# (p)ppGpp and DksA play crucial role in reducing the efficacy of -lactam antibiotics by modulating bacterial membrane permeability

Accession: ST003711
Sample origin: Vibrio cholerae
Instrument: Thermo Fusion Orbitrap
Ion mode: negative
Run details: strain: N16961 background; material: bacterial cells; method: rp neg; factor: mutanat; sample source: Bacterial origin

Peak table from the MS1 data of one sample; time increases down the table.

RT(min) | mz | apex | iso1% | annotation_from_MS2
0.05 | 190.9284 | 3.2e6 | 3 |
0.05 | 146.9385 | 2.3e6 | 2 |
0.05 | 336.8589 | 1.3e6 | - |
0.05 | 224.9088 | 5.5e5 | - |
0.05 | 207.9186 | 4.5e5 | - |
0.05 | 241.8991 | 3.4e5 | - |
0.05 | 102.9486 | 3.2e5 | - |
0.05 | 307.8561 | 2.6e5 | - |
0.05 | 386.8413 | 1.9e5 | - |
0.05 | 188.9331 | 1.8e5 | - |
0.05 | 163.9287 | 1.6e5 | - |
0.05 | 144.9432 | 1.4e5 | - |
0.05 | 136.9097 | 1.4e5 | - |
0.05 | 352.8536 | 1.4e5 | - |
0.05 | 335.8620 | 1.1e5 | - |
0.05 | 338.8589 | 1.1e5 | - |
0.05 | 123.9463 | 1.1e5 | - |
0.05 | 189.9315 | 9.3e4 | - |
0.05 | 103.9201 | 8.5e4 | - |
0.05 | 420.8413 | 8.2e4 | - |
0.05 | 153.8999 | 7.3e4 | - |
0.05 | 321.8723 | 7.3e4 | - |
0.05 | 199.8869 | 7.2e4 | - |
0.05 | 324.8463 | 7.1e4 | - |
0.05 | 145.9416 | 6.7e4 | - |
0.05 | 191.9289 | 6.7e4 | - |
0.05 | 297.8273 | 6.1e4 | - |
0.05 | 147.9390 | 5.3e4 | - |
0.05 | 138.9067 | 4.1e4 | - |
0.08 | 472.8338 | 4.6e4 | - |
0.11 | 186.8976 | 3.9e4 | - |
0.32 | 93.0077 | 4.5e4 | - |
0.35 | 134.8647 | 7.2e4 | - |
0.41 | 132.8677 | 1.3e5 | - |
0.41 | 134.8659 | 5.0e4 | - |
0.44 | 146.9233 | 9.5e4 | - |
0.44 | 243.8995 | 6.9e4 | - |
0.44 | 194.9243 | 4.1e4 | - |
0.46 | 235.9262 | 5.0e5 | 4 |
0.46 | 239.9032 | 6.8e4 | - |
0.46 | 117.9285 | 6.6e4 | - |
0.46 | 285.9087 | 5.3e4 | - |
0.46 | 148.9187 | 3.9e4 | - |
0.49 | 116.9284 | 5.8e5 | - |
0.49 | 207.9312 | 2.4e5 | 2 |
0.49 | 145.9307 | 1.4e5 | - |
0.49 | 225.8974 | 6.8e4 | - |
0.52 | 158.9784 | 1.2e6 | 13 |
0.52 | 174.9560 | 9.2e5 | 3 |
0.52 | 130.9835 | 2.0e5 | - |
0.52 | 175.9686 | 1.2e5 | - |
0.52 | 191.9462 | 9.1e4 | - |
0.52 | 275.9062 | 8.9e4 | - |
0.52 | 146.9611 | 6.3e4 | - |
0.52 | 148.9496 | 6.3e4 | - |
0.52 | 304.9090 | 5.6e4 | - |
0.52 | 93.0077 | 4.5e4 | - |
0.52 | 164.9272 | 4.4e4 | - |
0.55 | 338.9889 | 7.6e5 | - | C6H13O12P2-
0.55 | 226.9660 | 4.7e5 | - |
0.55 | 129.9756 | 2.8e5 | - |
0.55 | 242.9436 | 2.6e5 | - |
0.55 | 371.9011 | 8.2e4 | - |
0.55 | 394.8909 | 7.9e4 | - |
0.55 | 326.9036 | 6.1e4 | - |
0.55 | 396.8912 | 4.0e4 | - |
0.55 | 328.9039 | 3.8e4 | - |
0.58 | 112.9854 | 8.3e6 | - |
0.58 | 248.9606 | 4.8e6 | - |
0.58 | 180.9730 | 1.5e6 | - |
0.58 | 128.9594 | 1.2e5 | - |
0.61 | 102.9566 | 4.0e6 | - |
0.61 | 104.9536 | 1.4e6 | - |
0.61 | 164.9569 | 3.8e5 | - |
0.61 | 118.9306 | 8.2e4 | - |
0.64 | 92.9279 | 7.9e6 | - |
0.64 | 94.9249 | 5.1e6 | - |
0.64 | 150.8865 | 1.1e6 | - |
0.64 | 152.8836 | 1.1e6 | - |
0.64 | 96.9219 | 8.3e5 | - |
0.64 | 108.9018 | 5.0e5 | - |
0.64 | 110.8988 | 3.4e5 | - |
0.64 | 112.8959 | 5.3e4 | - |
0.67 | 154.9281 | 1.2e6 | - |
0.67 | 212.8869 | 5.6e5 | - |
0.67 | 156.9252 | 4.0e5 | - |
0.67 | 214.8839 | 3.7e5 | - |
0.67 | 286.9706 | 1.5e5 | - |
0.67 | 316.9811 | 1.3e5 | - |
0.67 | 228.9651 | 1.1e5 | - |
0.67 | 226.9495 | 1.1e5 | - |
0.67 | 136.9175 | 8.5e4 | - |
0.67 | 170.9021 | 6.7e4 | - |
0.67 | 274.8872 | 5.7e4 | - |
0.70 | 146.0458 | 2.4e7 | 5 | C5H8NO4-
0.70 | 80.9747 | 3.1e6 | 1 |
0.70 | 96.9694 | 2.3e6 | - | H2O4P-
0.70 | 204.0045 | 2.0e6 | - |
0.70 | 214.0486 | 1.8e6 | - | C5H13NO6P-
0.70 | 128.0352 | 1.7e6 | 5 |
